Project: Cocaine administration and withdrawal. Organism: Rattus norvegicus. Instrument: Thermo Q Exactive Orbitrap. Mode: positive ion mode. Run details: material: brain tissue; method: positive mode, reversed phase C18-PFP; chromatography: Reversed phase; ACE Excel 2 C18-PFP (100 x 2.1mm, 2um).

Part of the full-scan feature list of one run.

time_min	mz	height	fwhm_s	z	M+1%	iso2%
5.44	319.2	4.8e4	3	-	-	-
5.45	630.4	3.9e4	6	-	-	-
5.45	639.3	1.3e5	4	-	-	-
5.45	590.4	1.1e5	2	1	47	24
5.45	678.4	8.8e4	2	1	35	-
5.45	634.4	8.1e4	2	1	57	-
5.45	595.6	5.5e4	3	-	-	-
5.45	619.6	4.8e4	4	-	-	-
5.45	586.4	4.5e4	3	-	-	-
5.45	637.4	4.4e4	4	-	-	-
5.45	643.1	3.9e4	3	-	-	-
5.45	722.5	3.9e4	4	-	-	-
5.45	723.5	3.6e4	3	-	-	-
5.45	727.5	3.6e4	2	-	-	-
5.45	766.5	3.4e4	2	-	-	-
5.45	557.5	3.3e4	2	-	-	-
5.46	546.4	9.9e4	2	-	-	-
5.46	689.3	7.8e4	6	1	43	-
5.46	458.3	6.3e4	2	-	-	-
5.46	547.4	6.1e4	2	1	28	-
5.46	463.4	5.2e4	2	-	-	-
5.46	459.3	5.0e4	4	-	-	-
5.46	278.3	4.3e4	2	-	-	-
5.46	552.4	4.2e4	2	-	-	-
5.46	326.3	3.6e4	2	-	-	-
5.46	274.4	3.6e4	7	-	-	-
5.46	160.3	3.5e4	4	-	-	-
5.46	327.3	3.2e4	5	-	-	-
5.47	414.2	7.8e4	2	1	45	-
5.47	419.4	4.4e4	2	-	-	-
5.47	543.4	4.3e4	4	-	-	-
5.47	500.3	9.7e4	2	-	-	-
5.47	377.3	5.8e4	2	-	-	-
5.47	774.4	4.0e4	6	-	-	-
5.47	955.0	3.8e4	1	1	68	-
5.47	577.4	3.7e4	4	-	-	-
5.47	622.1	3.4e4	6	-	-	-
5.47	563.5	3.2e4	6	-	-	-
5.48	605.3	3.6e4	4	-	-	-
5.49	564.2	1.3e5	3	1	51	-
5.49	605.8	1.1e5	3	-	-	-
5.49	281.3	7.8e4	2	-	-	-
5.49	272.4	6.5e4	2	-	-	-
5.49	264.3	6.1e4	2	-	-	-
5.49	573.3	4.5e4	3	-	-	-
5.49	469.4	3.6e4	5	-	-	-
5.49	566.2	7.1e4	4	1	44	-
5.49	280.3	5.8e4	3	-	-	-
5.49	265.1	5.6e4	1	-	-	-
5.49	569.3	4.8e4	4	1	60	-
5.49	621.4	3.3e4	6	-	-	-
5.50	353.3	5.4e4	2	-	-	-
5.50	727.0	4.4e4	4	-	-	-
5.50	394.4	3.5e4	6	-	-	-
5.51	607.4	5.0e4	15	-	-	-
5.51	369.3	4.5e4	8	-	-	-
5.51	294.2	3.1e4	2	-	-	-
5.52	198.9	1.2e5	4	-	-	-
5.52	492.2	5.8e4	2	-	-	-
5.52	103.2	4.1e4	29	-	-	-
5.52	683.5	4.1e4	5	-	-	-
5.52	289.1	3.3e4	4	-	-	-
5.52	299.3	3.2e4	3	-	-	-
5.52	269.0	3.1e4	5	-	-	-
5.53	145.2	1.4e5	4	-	-	-
5.53	661.3	1.2e5	4	1	59	-
5.53	663.4	1.1e5	3	-	-	-
5.53	664.4	8.9e4	3	1	46	-
5.53	288.4	6.5e4	5	-	-	-
5.53	114.2	6.2e4	5	-	-	-
5.53	331.3	6.0e4	5	-	-	-
5.53	660.7	4.2e4	3	-	-	-
5.53	526.4	3.7e4	8	-	-	-
5.53	594.4	3.7e4	3	-	-	-
5.53	907.6	3.4e4	4	-	-	-
5.53	195.2	3.1e4	4	-	-	-
5.53	262.9	3.1e4	6	-	-	-
5.54	332.1	1.1e5	4	-	-	-
5.54	351.3	1.1e5	2	-	-	-
5.54	329.2	4.9e4	3	-	-	-
5.54	333.1	4.7e4	3	-	-	-
5.54	328.2	3.6e4	4	-	-	-
5.54	905.9	3.4e4	4	-	-	-
5.54	686.4	3.4e4	6	-	-	-
5.54	556.3	3.2e4	9	-	-	-
5.54	202.1	3.1e4	5	-	-	-
5.54	680.1	1.2e5	4	1	42	28
5.54	425.4	8.0e4	2	1	33	-
5.54	345.5	7.3e4	3	-	-	-
5.54	420.2	6.4e4	2	-	-	-
5.54	518.3	5.8e4	2	-	-	-
5.54	283.1	4.4e4	2	-	-	-
5.54	685.5	4.3e4	3	-	-	-
5.54	337.3	3.9e4	3	-	-	-
5.54	421.3	3.3e4	4	-	-	-
5.55	454.2	5.4e4	2	-	-	-
5.55	292.2	5.1e4	2	-	-	-
5.55	297.3	4.8e4	3	-	-	-
5.55	476.3	4.0e4	3	-	-	-
5.55	129.2	3.6e4	29	-	-	-
